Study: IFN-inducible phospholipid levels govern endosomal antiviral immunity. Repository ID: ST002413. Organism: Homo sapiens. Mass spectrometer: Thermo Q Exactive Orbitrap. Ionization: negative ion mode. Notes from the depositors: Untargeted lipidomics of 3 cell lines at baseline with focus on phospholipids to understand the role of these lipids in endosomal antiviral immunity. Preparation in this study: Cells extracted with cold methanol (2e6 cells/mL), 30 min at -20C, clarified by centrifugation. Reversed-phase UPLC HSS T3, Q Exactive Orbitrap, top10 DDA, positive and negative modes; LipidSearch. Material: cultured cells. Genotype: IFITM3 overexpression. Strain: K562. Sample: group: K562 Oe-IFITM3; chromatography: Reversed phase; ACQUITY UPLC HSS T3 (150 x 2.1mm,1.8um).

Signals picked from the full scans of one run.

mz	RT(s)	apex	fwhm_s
366.995	306	4.2e3	38
211.146	307	3.7e3	5
355.251	308	4.9e3	21
251.115	309	4.0e3	7
215.094	309	3.8e3	16
197.021	310	4.3e3	6
296.261	310	3.8e3	11
384.968	310	4.9e3	21
182.857	310	4.5e3	20
268.237	310	4.1e3	60
475.201	310	3.7e3	9
150.067	311	1.7e4	3
466.971	311	3.8e3	8
242.185	311	4.5e3	25
216.013	311	3.8e3	10
316.980	312	4.8e3	7
1281.003	312	3.8e3	6
293.214	313	5.0e3	29
352.980	314	4.4e3	20
398.984	314	3.9e3	23
150.067	315	2.0e4	8
295.229	315	1.6e4	9
275.170	316	1.2e4	6
399.981	316	4.3e3	10
169.062	317	4.4e3	15
280.168	317	4.3e3	7
211.064	318	4.3e3	20
257.926	319	4.4e3	23
272.232	320	3.8e3	13
208.109	321	4.4e3	8
195.114	321	4.3e3	7
165.019	321	4.9e3	32
428.876	321	4.1e3	8
246.982	322	6.9e3	17
169.123	322	8.4e3	281
394.153	322	6.4e3	5
564.132	322	4.6e3	8
370.952	322	4.3e3	29
194.989	322	4.1e3	22
501.136	323	8.8e3	11
